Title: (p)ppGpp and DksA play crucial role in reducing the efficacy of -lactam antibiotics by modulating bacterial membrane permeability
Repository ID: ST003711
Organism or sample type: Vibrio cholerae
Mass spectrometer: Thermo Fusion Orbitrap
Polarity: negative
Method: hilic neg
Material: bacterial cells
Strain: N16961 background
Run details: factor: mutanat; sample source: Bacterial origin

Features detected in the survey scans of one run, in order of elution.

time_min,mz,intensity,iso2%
2.50,186.8286,1.6e4,-
2.50,218.0670,1.5e4,-
2.50,232.1193,1.4e4,-
2.50,410.6242,1.4e4,-
2.50,82.9540,1.3e4,-
2.50,115.9205,8.1e3,-
2.50,203.0562,8.0e3,-
2.50,556.4920,7.3e3,-
2.50,558.4897,6.9e3,-
2.50,159.1025,6.6e3,-
2.50,281.0947,6.1e3,-
2.50,192.9586,5.5e3,-
2.53,135.8946,5.8e4,-
2.53,195.0874,5.3e4,-
2.53,103.0399,4.6e4,-
2.53,217.0031,2.8e4,-
2.53,336.6914,2.7e4,-
2.53,132.9001,2.5e4,-
2.53,147.0297,2.5e4,-
2.53,314.7260,2.3e4,-
2.53,152.0022,2.3e4,-
2.53,118.9181,2.2e4,-
2.53,137.8917,1.8e4,-
2.53,213.8892,1.8e4,-
2.53,281.0874,1.5e4,-
2.53,155.0460,1.5e4,-
2.53,320.7172,1.2e4,-
2.53,131.0712,1.0e4,-
2.53,404.6323,9.1e3,-
2.53,181.0717,8.8e3,-
2.53,232.9756,7.8e3,-
2.53,298.7518,6.6e3,-
2.53,356.9663,4.7e3,-
2.56,189.0339,5.3e4,-
2.56,199.8050,3.5e4,-
2.56,162.9568,3.4e4,-
2.56,136.0281,3.2e4,-
2.56,329.1104,3.1e4,-
2.56,132.8677,2.6e4,-
2.56,221.0668,2.3e4,-
2.56,240.7934,1.9e4,-
2.56,406.6296,1.8e4,-
2.56,482.5592,1.5e4,-
2.56,243.9681,1.4e4,-
2.56,325.0655,1.1e4,-
2.56,245.0693,9.1e3,-
2.56,234.9759,8.9e3,-
2.56,201.0255,8.8e3,-
2.56,388.6585,6.4e3,-
2.56,185.1547,6.0e3,-
2.56,108.0215,4.9e3,-
2.59,334.6941,5.8e4,-
2.59,330.2036,5.4e4,-
2.59,260.7615,4.4e4,-
2.59,325.0791,3.6e4,-
2.59,339.2001,3.3e4,-
2.59,265.1481,2.9e4,-
2.59,162.8422,2.7e4,-
2.59,176.0023,2.6e4,-
2.59,162.0421,2.2e4,-
2.59,408.6268,1.9e4,-
2.59,278.9802,1.8e4,-
2.59,366.1800,1.6e4,-
2.59,390.6555,1.4e4,-
2.59,262.7589,1.4e4,-
2.59,140.0352,1.3e4,-
2.59,480.5620,1.3e4,-
2.59,484.5566,1.2e4,-
2.59,153.0305,9.8e3,-
2.59,464.5881,9.5e3,-
2.59,279.0881,8.3e3,-
2.62,318.8731,5.6e4,-
2.62,130.0144,5.3e4,-
2.62,316.7229,4.1e4,-
2.62,110.0246,3.9e4,-
2.62,330.6998,3.8e4,-
2.62,266.9226,3.1e4,-
2.62,302.8991,3.0e4,-
2.62,230.1035,2.9e4,-
2.62,318.7200,2.8e4,-
2.62,242.7903,2.6e4,-
2.62,277.8042,2.4e4,-
2.62,166.8605,2.1e4,-
2.62,374.0842,2.0e4,-
2.62,268.9200,1.9e4,-
2.62,267.0727,1.5e4,-
2.62,282.0465,1.4e4,-
2.62,360.9981,1.3e4,-
2.62,244.9404,1.3e4,-
2.62,286.9253,1.2e4,-
2.62,227.0328,1.1e4,-
2.62,271.1667,9.8e3,-
2.62,542.5151,8.8e3,-
2.62,300.7488,8.5e3,-
2.62,302.7460,8.3e3,-
2.62,197.0568,7.9e3,-
2.62,294.0499,7.8e3,-
2.62,259.8165,6.5e3,-
2.62,247.0396,5.9e3,-
2.62,468.5825,5.8e3,-
2.65,231.0446,5.5e4,-
2.65,92.0252,3.3e4,-
2.65,352.9716,3.2e4,-
2.65,244.0596,2.9e4,-
2.65,91.0035,2.6e4,-
2.65,322.1541,2.5e4,-
2.65,185.0567,2.5e4,-
2.65,322.9886,2.3e4,-
2.65,324.9864,2.2e4,-
2.65,161.0090,2.2e4,-
2.65,354.9688,2.1e4,-
2.65,257.8191,1.9e4,-
2.65,132.0123,1.7e4,-
2.65,135.9708,1.6e4,-
2.65,244.7876,1.4e4,-
2.65,278.9840,1.4e4,-
2.65,255.8221,1.3e4,-
2.65,119.9468,1.2e4,-
2.65,405.0788,1.1e4,-
2.65,171.9468,8.9e3,-
2.65,523.1085,8.5e3,-
2.65,117.9285,6.8e3,-
2.65,135.0117,4.9e3,-
2.68,316.9949,5.7e4,-
2.68,195.8108,5.5e4,-
2.68,128.9594,4.7e4,-
2.68,208.9638,4.6e4,-
2.68,379.1009,3.2e4,-
2.68,390.9275,3.2e4,-
2.68,392.9247,2.1e4,-
2.68,218.9927,1.8e4,-
2.68,318.9921,1.7e4,-
2.68,210.9608,1.4e4,-
2.68,328.0789,1.3e4,-
2.68,192.9898,1.2e4,-
2.68,374.9536,1.2e4,-
2.68,311.0498,1.2e4,-
2.68,112.9878,1.1e4,-
2.68,428.9015,1.0e4,-
2.68,202.9874,9.6e3,-
2.68,434.0045,9.4e3,-
2.68,400.9561,9.2e3,-
2.68,502.8339,8.7e3,-
2.68,426.9042,7.3e3,-
2.68,376.9508,7.0e3,-
2.68,347.0734,6.2e3,-
2.68,650.6992,5.7e3,-
2.68,124.0402,5.6e3,-
2.71,316.1879,4.2e4,-
2.71,341.0393,3.7e4,-
2.71,155.0349,3.6e4,-
2.71,153.8685,2.2e4,-
2.71,120.9277,1.6e4,-
2.71,274.0368,1.4e4,-
2.71,301.0209,1.1e4,-
2.71,487.1319,1.0e4,-
2.71,629.7795,8.4e3,-
2.71,203.0187,5.9e3,-
2.71,69.1375,5.5e3,-
2.74,372.0703,5.6e4,-
2.74,358.0547,5.2e4,-
2.74,332.0520,4.2e4,-
2.74,497.8884,3.8e4,-
2.74,152.0352,3.5e4,-
2.74,541.1903,3.1e4,-
2.74,495.8911,3.0e4,-
2.74,384.0026,2.4e4,-
2.74,405.9846,2.1e4,-
2.74,571.8210,1.8e4,-
2.74,479.9171,1.8e4,-
2.74,481.9144,1.7e4,-
2.74,385.9997,1.6e4,-
2.74,407.9816,1.6e4,-
2.74,499.8856,1.4e4,-
2.74,434.9348,1.3e4,-
2.74,436.9319,1.3e4,-
2.74,569.8237,1.2e4,-
2.74,553.8497,9.3e3,-
2.74,401.2408,7.4e3,-
2.77,118.9306,3.3e4,-
2.77,374.0187,2.9e4,-
2.77,133.0141,1.8e4,-
2.77,326.2087,1.6e4,-
2.77,155.8655,1.4e4,-
2.77,284.0543,1.4e4,-
2.77,390.2036,1.2e4,-
2.77,125.0355,5.9e3,-
2.80,336.1584,3.6e4,-
2.80,462.1732,3.2e4,-
2.80,305.0669,3.2e4,-
2.80,309.0954,2.3e4,-
2.80,329.0853,2.0e4,-
2.80,102.9567,1.1e4,-
2.80,118.9694,6.4e3,-
2.80,199.1340,6.3e3,-
2.83,88.0402,5.1e4,-
2.83,229.1558,5.0e4,-
2.83,99.0086,5.0e4,-
2.83,197.0092,4.6e4,-
2.83,201.0881,2.9e4,-
2.83,387.2250,2.4e4,-
2.83,362.0841,1.9e4,-
2.83,166.0509,1.6e4,-
2.83,327.1080,9.7e3,-
2.83,219.0511,6.6e3,-
2.83,93.0344,6.4e3,-
2.86,74.0246,5.8e4,-
2.86,102.0195,5.6e4,-
2.86,229.1194,5.3e4,-
2.86,332.1829,4.7e4,-
2.86,229.0831,4.5e4,-
2.86,248.0777,4.5e4,-
2.86,444.2465,4.3e4,-
2.86,422.1571,4.1e4,-
2.86,328.1879,4.0e4,-
2.86,161.0454,3.9e4,-
2.86,314.1723,3.7e4,-
2.86,272.1619,3.7e4,-
2.86,142.0508,3.4e4,-
2.86,202.0724,3.4e4,-
2.86,163.0611,3.2e4,-
2.86,261.1247,3.1e4,-
2.86,188.0928,2.8e4,-
2.86,176.0564,2.7e4,-
2.86,262.0392,2.7e4,-
2.86,259.1301,2.6e4,-
2.86,181.0142,2.3e4,-
2.86,189.0404,2.2e4,-
2.86,159.0410,2.1e4,-
2.86,130.0508,2.0e4,-
2.86,130.0872,2.0e4,-
2.86,126.0195,1.9e4,-
2.86,458.2621,1.9e4,-
2.86,158.0458,1.7e4,-
2.86,225.0882,1.7e4,-
2.86,103.0399,1.6e4,-
2.86,201.0520,1.6e4,-
2.86,397.2458,1.5e4,-
2.86,292.1305,1.5e4,-
2.86,515.2833,1.5e4,-
2.86,156.0665,1.5e4,-
2.86,85.0293,1.4e4,-
2.86,444.1375,1.4e4,-
2.86,193.0718,1.3e4,-
2.86,245.1144,1.2e4,-
2.86,100.0402,1.1e4,-
2.86,143.0349,1.1e4,-
2.86,243.0989,8.4e3,-
2.89,356.2192,5.5e4,-
2.89,298.1774,5.4e4,-
2.89,127.0399,4.6e4,-
2.89,345.1781,4.5e4,-
2.89,329.1832,4.5e4,-
2.89,129.0192,4.3e4,-
2.89,315.1676,4.3e4,-
2.89,171.0662,4.2e4,-
2.89,359.1250,3.9e4,-
2.89,207.0510,3.6e4,-
2.89,155.0015,3.6e4,-
2.89,304.1515,3.4e4,-
2.89,392.1829,3.3e4,-
2.89,205.0653,3.3e4,-
2.89,301.1519,3.2e4,-
2.89,313.0790,3.1e4,-
2.89,357.0012,2.9e4,-
2.89,457.2670,2.8e4,-
2.89,215.1037,2.6e4,-
2.89,400.2204,2.6e4,-
2.89,203.1038,2.6e4,-
2.89,192.0336,2.3e4,-
2.89,500.2729,2.3e4,-
2.89,172.0614,1.8e4,-
2.89,565.2628,1.8e4,-
2.89,188.0564,1.7e4,-
2.89,173.0455,1.7e4,-
2.89,173.0931,1.6e4,-
2.89,443.2514,1.6e4,-
2.89,114.0195,1.5e4,-
2.89,116.0716,1.5e4,-
2.89,199.9693,1.4e4,-
2.89,192.0512,1.3e4,-
2.89,355.0884,1.3e4,-
2.89,206.0670,1.1e4,-
2.89,175.0611,1.0e4,-
2.89,245.0781,1.0e4,-
2.89,341.1832,8.8e3,-
2.89,82.0296,8.0e3,-
2.89,136.0344,7.1e3,-
2.89,213.1860,6.7e3,-
2.89,406.9495,6.4e3,-
2.92,483.3190,5.8e4,-
2.92,144.0301,4.4e4,-
2.92,250.9732,3.0e4,-
2.92,213.9850,2.7e4,-
2.92,507.2211,2.4e4,-
2.92,216.0878,1.8e4,-
2.92,429.2357,1.3e4,-
2.92,415.2201,1.2e4,-
2.92,72.9929,1.2e4,-
2.92,281.0548,1.2e4,-
2.92,171.0775,1.1e4,-
2.92,252.9703,1.0e4,-
2.92,164.0577,9.3e3,-
2.92,234.0985,7.7e3,-
2.92,127.0763,7.7e3,-
2.92,155.0461,7.7e3,-
2.92,386.2299,7.6e3,-
2.92,141.0556,7.0e3,-
2.95,191.0561,4.8e4,-
2.95,281.2488,4.2e4,-
2.95,103.0035,3.5e4,-
2.95,111.0086,2.8e4,-
2.95,246.0985,2.4e4,-
2.95,287.0554,2.4e4,-
2.95,171.0411,2.2e4,-
2.95,284.1618,2.2e4,-
2.95,225.0981,2.0e4,-
2.95,178.9518,1.6e4,-
2.95,312.1723,1.1e4,-
2.95,234.9992,7.7e3,-
2.98,247.1705,4.2e4,-
2.98,94.9249,3.9e4,-
2.98,113.0242,3.9e4,-
2.98,377.1356,3.9e4,-
2.98,71.0137,3.4e4,-
2.98,182.8345,3.2e4,-
2.98,237.0916,3.1e4,-
2.98,135.9208,3.1e4,-
2.98,214.9600,3.1e4,-
2.98,411.1078,2.9e4,-
2.98,141.9237,2.7e4,-
2.98,98.9667,2.6e4,-
2.98,177.0040,2.6e4,-
2.98,205.1598,2.5e4,-
2.98,112.8959,2.4e4,-
2.98,119.9468,2.2e4,-
2.98,318.7201,2.0e4,-
2.98,469.3033,1.9e4,-
2.98,340.0723,1.7e4,-
2.98,467.2441,1.6e4,-
2.98,336.6915,1.5e4,-
2.98,135.0450,1.4e4,-
2.98,151.0260,1.3e4,-
2.98,279.2332,1.3e4,-
2.98,240.7933,1.2e4,-
2.98,223.0824,8.7e3,-
2.98,449.2048,8.1e3,-
2.98,168.8575,8.0e3,-
2.98,207.1391,7.4e3,-
2.98,151.0399,7.4e3,-
2.98,213.1245,5.9e3,-
3.01,187.0193,5.4e4,-
3.01,325.1845,4.4e4,-
3.01,331.1625,3.4e4,-
3.01,199.1704,3.2e4,-
3.01,241.2174,2.9e4,-
3.01,195.0510,2.1e4,-
3.01,584.1929,2.1e4,-
3.01,273.1458,1.8e4,-
3.01,191.1077,1.7e4,-
3.01,87.0450,1.5e4,-
3.01,227.0329,1.5e4,-
3.01,293.0659,1.2e4,-
3.01,255.0889,1.2e4,-
3.01,136.8928,1.1e4,-
3.01,99.9256,1.1e4,-
3.01,167.0019,9.4e3,-
3.01,137.9178,9.3e3,-
3.01,346.9282,8.9e3,-
3.01,166.8605,7.9e3,-
3.01,528.8423,7.3e3,-
3.01,473.2183,6.4e3,-
3.01,127.0147,5.3e3,-
3.04,173.0819,4.6e4,-
3.04,452.9127,3.7e4,-
3.04,450.9155,3.4e4,-
3.04,344.1829,3.3e4,-
3.04,129.0920,2.8e4,-
3.04,488.8714,2.8e4,-
3.04,304.0343,2.1e4,-
3.04,375.1312,1.8e4,-
3.04,378.1672,1.6e4,-
3.04,492.8660,1.4e4,-
3.04,376.1550,1.3e4,-
3.04,126.0172,1.2e4,-
3.04,436.9387,1.0e4,-
3.04,413.1051,9.3e3,-
3.04,96.0089,8.9e3,-
3.04,416.2153,8.3e3,-
3.04,108.0211,6.9e3,-
3.04,367.1391,6.3e3,-
3.04,638.7340,5.5e3,-
3.07,416.9361,5.2e4,-
3.07,378.9801,4.7e4,-
3.07,242.9855,3.4e4,-
3.07,187.0612,2.4e4,-
3.07,672.3579,2.0e4,-
3.07,445.1214,2.0e4,-
3.07,454.9099,1.5e4,-
3.07,403.1110,1.2e4,-
